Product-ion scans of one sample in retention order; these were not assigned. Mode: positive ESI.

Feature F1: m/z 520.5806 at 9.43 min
504.2036:3 503.2892:24 502.2980:92 185.0426:6 184.0869:100

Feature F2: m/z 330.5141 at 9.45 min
326.0219:8 321.0594:13 320.7094:20 318.7718:5 314.2402:5 313.3463:25 313.0939:22 312.2477:96 311.1469:6 300.2234:14 295.3418:15 294.2852:100 269.0846:10 256.2064:10 227.1467:5 207.0529:5 187.0578:3 169.2091:3 132.1144:3

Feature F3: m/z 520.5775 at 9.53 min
504.2648:4 503.3278:25 502.2981:93 185.0596:9 184.0727:100

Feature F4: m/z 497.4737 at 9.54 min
479.2179:6 478.3088:10 439.2733:4 438.2163:23 437.2211:100 393.2517:8 377.2129:4 269.1293:23

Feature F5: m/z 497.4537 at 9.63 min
486.6706:4 481.3169:7 480.2309:6 479.2615:17 478.3092:44 457.1794:8 439.1826:14 438.2138:18 437.2523:100 435.2227:4 393.2437:4 371.1588:4 350.1901:4 349.2331:5 270.1146:4 269.1364:20 251.1249:6

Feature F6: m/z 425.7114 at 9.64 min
410.2183:4 409.2286:73 408.2579:31 407.2835:100 406.1916:3 395.2457:11 394.2552:48 391.2730:7 389.2593:8 385.2502:5 381.2643:9 379.3164:4 379.1145:5 378.2454:14 369.1881:4 367.2698:19 365.2504:10 357.1590:5 349.1216:3 341.2721:5 339.1772:5 335.3232:4 327.1919:5 323.2288:6 321.2120:7 311.1379:4 301.1328:7 297.1431:5 285.1399:4 283.1642:6 281.1897:4 267.1592:5 265.1397:6 229.0858:6 199.1949:3 171.1852:4

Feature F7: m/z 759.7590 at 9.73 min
701.3152:5 700.3081:33 699.3214:92 656.3284:5 655.3657:19 597.2834:7 533.2467:4 532.2217:18 531.2243:100 437.2274:17 346.1203:14 345.1393:96

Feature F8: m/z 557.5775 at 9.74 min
540.3505:6 539.3752:32 522.3303:9 521.3721:22 512.1157:4 504.3864:7 503.4019:5 497.3879:4 497.1307:4 496.8222:6 487.2511:8 470.3031:4 459.3517:3 459.1977:6 445.3036:3 429.3816:3 423.2755:3 407.2779:6 403.2408:4 401.3963:6 395.3876:4 365.2061:3 337.1709:24 331.2989:3 329.1271:4 325.2140:4 317.3347:3 311.1741:4 308.2716:4 291.2717:4 279.1618:3 230.0881:15 229.0971:100 203.1976:4 185.0878:4 169.0975:33

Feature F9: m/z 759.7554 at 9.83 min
757.2494:4 742.0649:5 741.3709:17 739.0974:4 724.1570:3 723.2505:4 701.2426:7 700.3132:28 699.3587:86 657.3816:3 656.4011:6 655.3204:17 622.4110:4 621.3297:8 597.3241:10 537.3728:3 533.2278:3 532.1801:21 531.2296:81 471.3291:4 437.2256:11 358.0722:3 346.1469:23 345.1106:100

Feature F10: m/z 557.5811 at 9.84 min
540.2262:13 539.2242:21 538.3778:13 522.3069:4 521.3450:5 520.2493:4 500.0996:3 497.1877:4 496.8700:4 487.2614:4 458.4978:4 457.2059:8 455.2544:5 433.2253:4 391.1960:4 387.3060:3 374.2930:4 373.0478:3 371.1805:6 370.3413:4 355.0468:5 353.1992:6 349.2094:4 338.2633:5 337.2399:27 334.8972:4 329.0829:3 311.0498:5 230.1018:15 229.1321:100 228.8122:4 187.1683:7 169.1671:27

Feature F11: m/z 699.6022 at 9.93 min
540.2161:15 539.2479:43 538.3232:4 537.3081:16 532.2274:27 531.2477:100 372.1318:6 371.1555:37 369.1985:7

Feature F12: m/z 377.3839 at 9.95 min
359.2874:12 350.1595:6 336.2498:4 335.2553:100 334.2601:4 317.2204:10 307.2149:8 293.1698:10 281.0717:4 279.2019:11 277.1888:17 276.2495:7 268.9918:3 265.1517:12 261.1357:56 257.1476:5 252.9660:4 252.1382:8 251.1119:39 250.0824:50 249.1054:7 241.2063:4 237.0685:3 235.0645:4 233.1304:5 225.9915:4 225.1060:7 221.1158:4 211.1118:7 207.8713:3 207.0793:9 183.1633:5 177.1610:6 159.1548:14 149.0843:5 142.0530:4

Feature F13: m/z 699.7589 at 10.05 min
682.0511:4 681.3377:4 681.1137:7 680.1222:4 654.4280:5 645.4213:3 641.3029:4 640.3939:9 639.4163:13 639.2146:17 638.3549:6 617.1888:4 599.6176:4 540.2170:14 539.2355:37 537.2590:27 533.2332:4 532.2021:26 531.2307:100 521.3634:4 514.0829:6 513.1788:9 498.1163:3 496.3888:7 495.2565:9 480.2950:4 471.1592:8 455.2194:16 435.2149:6 419.1370:3 411.1686:5 372.1440:8 371.1306:33 369.2454:6 229.0886:3 203.0218:3

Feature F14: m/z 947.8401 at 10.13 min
945.4515:6 944.4218:5 887.4823:4 885.5608:5 786.5268:5 785.4883:17 763.4334:3 762.3779:24 761.3613:76 582.3231:10 581.3505:40 577.2344:5 576.2339:26 575.2545:100 515.2833:4 413.2770:3 396.2733:4 395.2280:14 390.1714:10 389.2072:74

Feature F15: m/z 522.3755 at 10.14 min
506.2656:4 505.2768:23 504.3180:84 185.1511:4 184.0397:100

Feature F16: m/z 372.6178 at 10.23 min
355.3232:8 354.3685:35 302.2847:3 301.2684:19 300.2701:100 283.2610:12 282.2494:33 265.3173:4 264.3188:3 187.0468:9 169.1703:4 127.1415:3 116.1491:80

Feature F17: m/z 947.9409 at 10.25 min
945.3980:8 929.5397:5 928.3715:4 927.4978:4 887.4880:3 885.5418:6 831.3748:9 786.4448:6 785.4561:19 762.3739:34 761.4139:88 759.3307:7 743.2913:4 725.4791:7 701.3871:5 582.2437:7 581.3209:42 577.2657:3 576.2430:32 575.2745:100 573.2250:7 395.2840:9 390.1362:16 389.1261:95

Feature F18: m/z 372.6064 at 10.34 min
355.2829:7 354.3442:14 310.2668:8 301.2372:9 300.2459:32 284.3044:21 283.2520:91 282.2822:13 205.1038:4 187.1013:100 169.0927:23 151.0513:6 127.1706:30 125.0987:3 116.1580:32 109.1375:7

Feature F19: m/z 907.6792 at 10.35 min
890.4218:27 889.4165:100 871.5151:18 728.1925:7 727.3258:29 726.9182:7 725.9618:7 704.2721:7 703.3193:10 703.0770:14 702.0906:8 686.2877:13 685.2833:34 542.2697:10 541.8663:6 541.1367:47 540.0012:7 524.3148:6 523.3527:25 523.0139:12 518.1547:21 517.2444:84 516.5654:9 505.2715:7 500.2444:11 499.2317:58 498.8729:9 481.1662:13 415.2810:18 373.2082:24 372.9548:36 355.2010:47 337.2128:23 331.1727:8 313.1888:6 295.1440:11

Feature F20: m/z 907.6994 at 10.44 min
905.5215:6 904.5587:29 903.5401:15 890.5746:7 889.3887:100 886.4015:9 871.1682:6 868.6046:6 823.1513:6 727.4267:10 727.2688:32 726.3539:9 709.2954:6 703.3142:34 702.3409:7 701.3226:10 700.9600:7 685.2895:42 684.5714:9 541.2157:40 540.7466:6 540.2839:9 523.1703:35 517.2024:70 499.2365:62 481.2416:7 415.2043:9 373.1917:34 372.8610:19 355.2053:26 354.8739:18 354.2050:7 337.2109:21 336.1659:7 313.1871:8 295.0659:12

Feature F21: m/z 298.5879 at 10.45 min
287.7094:33 282.3009:40 280.0630:100 279.8438:5 279.3066:22 279.1043:68 268.3343:25 263.0838:10 261.2560:33 249.0214:19 238.9266:13 236.0530:35 225.0538:12 223.0530:28 199.9591:10 199.1768:5 197.0531:19 196.1783:23

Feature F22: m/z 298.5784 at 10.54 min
281.1297:6 280.1808:36 279.2152:100 261.2029:15 243.2334:7 223.0218:5 186.9431:7 173.1007:6 167.1467:4 163.1584:8 156.0218:4 149.1411:5 135.1469:4 120.9923:5 105.0843:4

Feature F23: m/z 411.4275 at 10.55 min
393.2350:10 392.1863:3 324.1352:5 323.1516:13 309.1627:7 305.1003:5 297.1090:5 295.1487:3 291.1266:4 281.0881:3 271.1131:4 270.1267:30 269.1300:100 267.1233:6 263.1889:5 252.1027:5 251.1284:24 241.2239:3 234.1841:3 233.1239:13 229.0987:4 227.0853:5 224.1035:7 223.0828:22 215.0858:5 209.1640:6 199.1547:3 197.1119:10 181.1569:6 167.0915:4

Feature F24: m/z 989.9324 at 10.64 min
931.4685:6 930.5363:40 929.5391:71 886.5645:10 885.5073:15 828.4597:8 827.4946:20 803.4388:4 762.3754:27 761.4142:76 624.3210:13 623.3590:53 605.3196:5 577.2333:4 576.2688:24 575.2393:100 563.3235:8 438.2595:4 437.2600:11 395.2310:4 390.2018:11 389.1518:41

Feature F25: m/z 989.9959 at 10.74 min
987.5301:7 986.5623:4 931.4983:10 930.4849:33 929.5304:79 927.5210:5 886.5696:3 885.4711:5 828.4376:10 827.5151:24 805.5109:4 804.4277:21 803.3953:45 767.3828:4 762.3348:11 761.4042:36 744.4105:5 743.4067:4 641.3256:3 624.4030:18 623.3436:59 617.1495:3 605.3579:5 576.2502:21 575.2622:100 563.3894:8 438.2884:4 437.2440:11 431.2331:7 390.1712:9 389.1845:44 377.2826:7

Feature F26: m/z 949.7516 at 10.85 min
932.4286:19 931.4682:51 914.4388:5 913.4834:15 913.0854:5 769.1631:8 768.6034:5 767.9893:8 584.2136:8 583.8864:8 583.1746:33 582.8064:37 582.3977:12 582.0309:14 566.3428:4 565.2783:11 559.2116:6 541.1549:5 523.2689:5 518.2081:25 517.2059:100 500.2627:11 499.2046:62 481.2206:9 456.9316:4 414.9157:8 413.8750:6 397.2075:7 396.9111:3 396.7142:6 396.4071:6 373.1476:7 355.0572:5 337.1531:20 313.1183:5 295.1804:6

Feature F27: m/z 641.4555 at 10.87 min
625.5216:4 624.1727:11 622.1583:7 614.5967:10 612.5847:5 582.4775:6 582.1870:6 581.3099:62 580.3096:20 538.3313:8 537.2805:8 536.3629:6 527.2601:15 526.2200:100 525.1968:9 524.3037:7 465.1939:7 457.1304:9 455.3113:8 454.2311:10 439.2509:8 438.2495:48 437.2417:42 414.1815:9 413.2426:22 412.2300:16 411.1987:10 395.1671:5 378.1904:6 377.2731:5 362.1468:5 333.1594:5 230.0218:4 229.1340:7 227.1393:13 226.1781:6

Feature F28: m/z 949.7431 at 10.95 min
946.4879:13 945.5200:16 932.4559:14 931.5058:45 930.8563:7 928.4514:15 927.3021:6 914.4177:8 913.4450:20 769.2849:8 768.7363:6 744.8952:6 584.1196:6 583.8743:7 583.3272:7 583.0089:39 582.5225:26 581.9652:13 576.8329:6 575.2320:6 565.3038:13 523.0120:6 518.2495:14 517.2373:100 500.1427:6 499.2306:45 498.9698:10 481.2102:10 457.2521:6 414.9166:7 414.4377:8 397.0344:9 396.6561:6 373.1285:16 337.1854:31 295.2288:5

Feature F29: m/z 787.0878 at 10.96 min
785.4269:20 769.4366:25 769.1802:30 768.9099:19 768.3988:31 768.1779:46 767.3292:100 751.1824:10 750.2963:16 725.3986:10 708.3082:18 707.3166:11 600.9521:21 599.9791:15 583.2906:15 583.1091:24 582.7515:33 582.2740:18 581.2933:13 566.3104:21 565.2189:78 564.8099:31 539.2064:30 523.1879:17 521.0103:23 415.1823:10 414.9200:11 414.7789:24 414.3311:14 413.9698:10 397.0424:18 396.1601:9 353.1984:22 338.1656:13 337.1978:24 229.1270:60

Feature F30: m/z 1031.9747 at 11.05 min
1013.5069:8 1013.1625:4 973.5066:14 972.5013:50 971.5330:100 928.5021:4 927.5760:11 911.5505:4 870.4922:7 869.5060:16 804.3981:25 803.3719:47 744.3842:5 743.4375:5 667.3800:3 666.3391:18 665.3393:55 606.3618:7 605.2825:16 577.2473:3 576.2222:16 575.2547:68 457.1295:5 437.3083:7 390.1676:6 389.1551:29

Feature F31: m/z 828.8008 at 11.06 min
817.9631:4 811.3633:14 811.1249:4 810.2905:12 810.0020:3 809.3287:31 808.8499:6 808.3842:5 767.3849:18 766.7775:4 740.3052:3 708.3290:4 707.4284:5 643.3392:3 643.0599:5 641.4557:5 625.1415:4 599.0292:5 598.6026:4 583.1833:6 581.8983:4 581.2190:4 566.2849:5 565.0780:8 564.8990:6 539.3036:4 457.8963:7 457.1427:100 456.6579:38 456.1770:7 455.9013:4 455.6689:9 398.2481:8 339.1181:5 336.9105:5 229.0953:25

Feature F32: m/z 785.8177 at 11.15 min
768.2672:32 767.3701:100 766.5963:8 750.3154:9 749.3358:6 749.0551:8 726.3029:3 689.1655:4 583.2090:11 582.6005:4 566.2209:9 565.2401:40 556.8052:3 540.2866:4 539.1354:8 523.2930:6 522.9860:4 521.2007:10 520.7543:6 505.2317:3 371.1234:12 355.7790:3 355.0923:7 352.9469:8 337.2240:14 230.1684:6 229.1613:34

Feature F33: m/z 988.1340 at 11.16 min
970.4157:26 969.8765:5 969.4647:64 968.8672:9 968.3497:6 951.2944:9 929.4000:5 928.4664:24 927.5128:62 883.5786:9 875.3718:6 874.4308:38 873.4667:100 827.4616:11 826.4766:8 825.4250:25 813.4139:7 786.3760:10 785.4078:30 761.3911:6 760.3655:18 759.3734:61 699.3480:7 645.2205:5 606.3493:6 598.2497:6 587.2267:6 581.3795:6 575.2782:9 574.2164:24 573.2394:92 565.2734:6 557.2224:11 459.1767:40 457.1223:9 371.1021:15

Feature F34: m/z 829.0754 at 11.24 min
642.8885:6 642.4299:5 641.9140:12 582.6144:3 457.1285:100 456.2607:31 455.7790:10 455.3516:9 415.1429:3 229.0622:19

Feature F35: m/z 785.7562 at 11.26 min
768.3015:42 767.2990:100 766.7599:11 766.4758:14 765.7864:9 765.4006:7 750.4507:20 749.3200:12 725.2087:11 723.3983:5 707.8980:11 599.3456:25 596.7811:6 584.3290:8 583.2594:15 582.3387:8 581.2651:12 566.1708:6 565.2272:71 539.4566:7 539.1340:25 521.0352:15 457.4966:5 414.7651:7 413.2942:7 411.2923:9 397.0295:7 371.1521:23 370.8903:6 369.8059:8 355.8660:6 354.3039:5 353.0995:34 337.2358:12 336.9749:14 229.0826:69

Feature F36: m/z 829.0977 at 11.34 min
811.4272:16 809.3253:7 642.9058:5 642.5854:7 642.0103:9 641.7660:7 583.1418:7 565.1995:6 457.1852:82 456.8893:100 456.2158:31 455.8593:20 455.2535:3 229.0963:27

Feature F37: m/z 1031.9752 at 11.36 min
1029.4993:27 1011.4166:6 973.5117:14 972.5141:49 971.5415:100 970.5368:7 969.5425:7 928.5487:6 927.6090:13 916.4778:5 915.3663:7 911.5406:4 871.5635:3 870.5174:11 869.5220:21 833.5070:4 805.3615:5 804.4061:24 803.4200:61 801.4383:6 743.4218:6 666.3583:15 665.3735:35 647.3867:7 641.2619:3 617.2911:3 615.2089:7 606.2784:3 605.3065:7 587.3593:3 576.2682:15 575.2656:54 437.2748:6 431.1774:4 390.2213:4 389.1774:26

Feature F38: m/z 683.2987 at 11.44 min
663.3352:5 625.3085:4 624.2849:19 623.3055:56 622.2829:21 621.3179:64 579.3303:5 577.3699:8 569.1833:7 568.2198:33 567.2247:100 508.2941:6 507.2915:5 481.2850:6 480.2675:13 479.2432:36 456.3084:9 455.2597:36 454.2231:10 453.2481:36 420.2094:6 419.2472:18 395.2863:4 393.2291:4 359.2738:4 339.1329:8 251.1119:5

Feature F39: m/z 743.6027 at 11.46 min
726.2423:19 725.3105:100 724.7697:12 683.2579:5 665.2929:5 643.2960:5 583.2446:13 582.8709:4 566.2699:17 565.2670:50 564.8423:9 557.2759:4 523.2518:10 515.2665:15 497.3002:12 414.8375:5 414.0009:4 397.2029:7 355.2280:8 338.2214:5 337.2576:22 329.1944:12 230.1552:5 229.1345:62

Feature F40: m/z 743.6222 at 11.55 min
726.3546:32 725.3594:100 724.5419:17 724.0981:11 707.4174:5 683.2902:8 665.3359:6 664.3029:6 643.2159:5 583.2869:6 583.0523:5 582.5877:6 566.2675:13 565.2544:57 564.7377:5 564.4792:5 539.2943:5 538.5632:5 523.3622:7 523.0587:9 516.1996:5 515.1797:7 505.1879:7 504.4196:5 497.1241:9 496.4346:6 415.1175:6 397.2353:6 354.9211:8 338.2837:4 338.0173:5 337.2166:21 336.9568:6 329.1436:16 230.1129:6 229.1183:50

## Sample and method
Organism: Fungi
Acquired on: amaZon X
Preparation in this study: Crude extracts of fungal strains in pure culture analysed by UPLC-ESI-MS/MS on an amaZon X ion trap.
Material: crude extract of pure fungal culture
Method: UPLC-ESI-MS/MS, amaZon X
Setting: root endosphere isolate
Project: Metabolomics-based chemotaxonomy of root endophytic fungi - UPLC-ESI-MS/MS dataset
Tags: Endophytes, Fungi
